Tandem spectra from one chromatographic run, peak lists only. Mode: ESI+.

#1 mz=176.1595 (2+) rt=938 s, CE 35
149.1216:8 167.6955:100 203.2815:20

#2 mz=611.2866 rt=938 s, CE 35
174.1829:3 192.2408:4 195.0414:17 196.1275:11 197.0712:4 224.2605:3 236.1409:8 303.1357:32 365.2253:5 366.1965:7 367.2224:12 368.2587:4 369.1955:7 370.1730:9 381.2531:2 397.2097:33 398.2844:59 399.3341:89 413.2865:2 435.2221:3 436.2281:7 437.1597:10 438.3041:13 448.1591:20 449.2625:63 450.2357:100 465.0695:4 578.3495:3 579.2955:40 593.2653:5 594.3177:7

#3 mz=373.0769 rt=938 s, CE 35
109.0931:37 130.1373:6 140.9864:16 158.1838:16 163.1067:69 178.1585:9 203.2551:10 205.0420:9 225.1966:32 228.1159:13 228.9559:8 235.1993:10 247.0014:28 251.0735:20 259.3184:7 260.1053:30 263.1947:46 283.2395:27 288.1787:40 292.0876:44 297.3056:100 300.8730:9 302.2081:16 305.3411:75 307.3777:65 313.2453:12 317.2609:32 327.0548:18 345.4291:52 349.9828:29 351.2008:14 356.1980:14 358.2121:68 364.8765:10

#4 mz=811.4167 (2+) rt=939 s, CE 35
308.3189:3 626.2829:2 666.4052:16 680.2367:53 680.9658:11 722.7850:12 723.4848:6 728.2079:8 736.7766:100 737.4902:34 788.4998:20 789.4791:2 793.5911:7 794.4112:2 801.8401:3 802.5054:2 994.4001:2 995.4138:3 1065.4385:3 1066.4047:7 1067.4688:3 1164.6379:12 1165.5425:15 1166.4968:6 1221.7120:4 1222.5569:7 1223.6105:2

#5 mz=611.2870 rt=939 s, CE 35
174.1515:4 195.0425:13 196.1344:9 197.1602:3 224.1665:3 236.2346:6 237.2685:5 238.1663:2 303.1189:53 349.2233:3 350.2906:2 365.2099:6 366.2232:11 367.1478:11 368.3023:7 369.2518:7 370.2658:10 397.2103:28 398.2474:65 399.2388:85 435.2077:3 436.3361:5 437.2449:9 438.1708:11 448.2327:13 449.2271:62 450.2102:100 465.1450:6 579.1649:44 593.2292:6 594.2131:4

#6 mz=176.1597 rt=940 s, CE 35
69.0623:4 79.0475:7 93.0344:14 121.1057:27 129.1327:6 130.0027:3 131.1089:9 135.0270:4 149.0565:100 158.1471:8

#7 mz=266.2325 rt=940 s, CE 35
119.0978:5 138.0083:4 148.1863:2 151.9601:2 166.1193:6 167.0698:6 174.1551:5 175.1656:2 178.1106:5 184.1728:6 195.0678:7 202.0065:62 211.2355:3 220.2335:4 221.1952:5 222.2012:29 223.1537:7 224.9593:4 226.7455:3 230.0026:8 238.0487:100 239.1003:6 242.7802:6 245.2346:2 248.1275:46 249.1712:14 253.0183:6 259.9429:2

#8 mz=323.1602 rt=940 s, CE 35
143.1858:2 161.1407:100 185.0698:6 277.1979:11

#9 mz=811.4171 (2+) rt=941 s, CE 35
308.1723:4 422.2631:2 666.1674:16 666.9625:4 679.8689:10 680.5477:51 681.5727:4 689.2884:2 723.0086:12 728.1252:9 736.8013:100 737.4531:36 780.4405:2 788.3730:20 789.0812:8 793.9467:11 802.2040:4 994.4509:3 995.4697:4 1065.5175:6 1066.4398:12 1067.4429:2 1164.5721:11 1165.5342:20 1166.5837:9 1221.6709:7 1222.5072:11 1223.6477:3

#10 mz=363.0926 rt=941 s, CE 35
105.0538:3 108.9760:9 115.1234:92 126.9387:20 183.0554:2 187.0754:3 201.0913:4 213.0054:14 223.2045:3 231.0018:76 249.0398:7 275.0353:4 281.7339:3 307.1358:5 318.0360:3 327.0086:100 344.3564:8 345.0345:48 350.6922:2

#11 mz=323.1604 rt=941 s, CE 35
130.1751:16 161.1747:100 185.0773:4 277.1944:12

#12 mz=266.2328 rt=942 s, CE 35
115.0986:3 153.1210:4 166.1154:13 173.9982:6 175.0243:6 177.2102:6 178.1094:17 184.1822:2 202.0074:53 207.2585:5 222.0779:28 222.9914:5 224.9986:7 230.1451:4 238.0753:100 239.0238:9 245.1782:3 248.0758:24 249.1200:31 251.1247:6 258.2685:39

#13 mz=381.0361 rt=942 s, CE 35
311.9733:31 312.9769:100

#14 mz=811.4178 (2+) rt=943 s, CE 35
308.2058:3 666.2274:12 667.0723:4 671.7016:2 680.2425:50 681.0400:17 722.8087:16 723.5645:7 727.6342:3 728.5724:4 736.7979:100 737.4477:37 780.2675:2 788.5211:21 793.8846:14 802.0790:3 994.4190:2 995.4964:4 1065.4802:6 1066.4878:8 1067.5376:2 1164.4404:9 1165.5155:18 1166.4401:6 1221.4882:6 1222.5460:9 1223.4187:4

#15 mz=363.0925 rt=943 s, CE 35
109.1070:6 115.1298:73 127.0287:24 147.1061:3 213.0984:17 214.9433:3 229.0767:2 230.9193:85 260.2939:2 274.0587:2 314.3350:3 318.7359:3 323.0245:2 327.0129:100 337.7805:3 345.2892:25 347.1880:5 353.9475:2 354.8167:10

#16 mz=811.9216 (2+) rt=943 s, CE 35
308.2292:2 456.2811:2 666.1693:5 666.7744:7 667.4216:3 680.1492:24 680.9421:44 681.9376:3 722.5648:3 723.3135:10 723.9987:4 728.6850:8 729.4921:3 736.5885:35 737.4398:100 738.5518:5 788.8489:19 789.6022:6 794.0520:11 794.9286:3 802.5558:5 995.4824:4 996.4521:3 1065.3452:3 1066.4978:5 1067.4980:3 1164.4768:8 1165.5583:12 1166.4788:14 1167.4774:3 1221.5266:2 1222.5093:4 1223.5129:7

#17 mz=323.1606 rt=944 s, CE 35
130.1688:17 143.1437:2 161.1268:100 185.1126:4 277.1226:11

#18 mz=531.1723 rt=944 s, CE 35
177.1407:100 264.2337:5 293.2089:9 321.0461:13 338.2543:9 339.1273:28 369.0477:9 462.2366:2 490.0273:2 495.6758:6 507.8647:3 512.1307:4 512.9581:3 514.0635:4

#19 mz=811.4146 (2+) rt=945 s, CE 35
439.2483:2 665.7922:3 666.4844:12 680.2484:42 680.9277:13 722.9774:16 727.7734:3 728.5794:4 736.4704:25 737.0732:100 788.3671:14 789.1580:5 793.6277:8 794.4550:3 994.4792:3 995.4482:2 1065.3333:2 1066.4354:9 1164.4613:8 1165.5370:18 1166.6104:5 1221.5216:3 1222.4985:7 1223.4869:3

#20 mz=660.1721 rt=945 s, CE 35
206.9895:7 208.0562:4 236.0281:8 264.0306:100 274.1086:4 297.1639:5 321.0816:3 322.0554:3 338.9598:12 347.2048:4 365.0245:3 393.0135:36 428.1656:4 450.2146:3 467.9904:21 513.1728:6 531.0930:46 585.2192:50 642.1464:8 643.0347:5

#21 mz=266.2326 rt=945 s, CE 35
115.0739:11 116.1567:3 152.0923:5 153.1832:7 166.1704:3 177.1068:29 178.1550:50 202.0769:17 206.1182:4 207.2207:20 222.0667:6 223.0347:2 224.1837:2 238.0535:31 248.0383:5 249.1226:100 258.3010:8

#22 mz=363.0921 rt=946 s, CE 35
108.8971:10 115.1226:46 127.0743:37 132.0850:2 171.2120:3 194.9801:5 212.9534:9 229.1219:6 230.8438:50 241.1185:7 243.2670:8 245.2181:3 246.2511:3 249.0425:12 251.1835:5 281.7941:12 290.2131:6 290.9073:2 297.0492:3 299.0173:16 305.6762:24 321.2861:7 325.2653:3 327.1016:100 328.1732:4 335.0533:7 339.7911:3 345.0294:46 346.2846:3 353.8734:16 357.0666:18

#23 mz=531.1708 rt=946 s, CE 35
169.1640:3 177.0884:100 226.1855:3 263.9957:5 293.2733:14 314.1960:3 321.1875:6 338.7263:28 351.0424:3 358.2043:3 368.8943:17 418.7443:3 438.1582:6 456.5311:6 461.3029:2 466.8929:2 473.3921:2 487.1111:4 489.3720:3 492.5660:3 494.3333:3 505.1911:3 513.3890:14 522.1881:4 522.8540:4

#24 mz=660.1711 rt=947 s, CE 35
194.0607:2 199.1226:2 207.0970:8 208.1376:4 211.1344:3 219.1714:3 236.0341:10 264.0141:100 274.0823:4 297.1304:6 322.0739:4 338.9342:10 347.1010:5 365.0235:4 393.0417:32 404.8941:2 422.9037:3 428.0789:3 450.2932:2 468.1133:22 513.1246:7 531.0783:50 585.1528:63 642.0745:5 643.1414:6

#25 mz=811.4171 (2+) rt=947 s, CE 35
666.2155:15 666.9258:4 680.2441:54 681.0104:17 722.8385:17 723.6441:5 727.8801:4 728.5955:3 736.7788:100 737.4934:36 788.5125:28 793.7020:10 802.0972:4 994.5897:2 995.5032:3 1065.4250:3 1066.4335:8 1067.4457:2 1164.7603:10 1165.5601:15 1166.4819:6 1221.4971:3 1222.5168:8 1223.4899:3

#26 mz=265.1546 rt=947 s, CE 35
89.1041:7 114.1017:12 152.1011:8 177.0928:75 206.2110:17 248.1407:100

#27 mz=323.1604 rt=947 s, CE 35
130.1160:18 161.1512:100 277.2032:11

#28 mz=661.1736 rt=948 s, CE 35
194.2066:2 207.0411:11 208.0763:10 209.0685:3 211.0683:4 219.0352:5 235.9733:10 237.0365:8 264.0497:100 265.0504:79 273.8828:3 275.0297:4 297.1746:4 298.1379:5 322.1511:5 339.0212:14 340.0364:10 347.1334:3 348.1008:6 366.1230:4 393.0432:24 394.1375:36 406.0129:5 428.0413:4 429.1368:6 451.0948:3 467.9834:11 469.1335:29 514.0581:9 531.1258:20 532.0936:78 585.1574:10 586.1663:91 598.0172:3 643.2132:13 644.0919:5

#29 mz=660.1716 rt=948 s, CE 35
207.1044:7 208.1880:5 211.1626:4 236.0589:11 264.0211:100 274.1688:4 297.1575:4 322.1015:3 339.0555:11 347.1973:4 365.0157:3 393.1150:37 404.8358:4 428.1104:6 468.0245:22 513.1410:6 531.0128:46 585.0865:56 642.1707:6 643.1141:5

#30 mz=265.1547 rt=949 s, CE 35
98.1320:3 114.0840:12 152.1384:7 177.1781:77 206.1813:20 248.1826:100

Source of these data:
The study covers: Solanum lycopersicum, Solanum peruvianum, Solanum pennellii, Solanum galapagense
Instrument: LTQ-FT (Thermo Fisher Scientific)
Sample: cultivar: LA1408; organism: Solanum galapagense; tissue: fruit
Dataset: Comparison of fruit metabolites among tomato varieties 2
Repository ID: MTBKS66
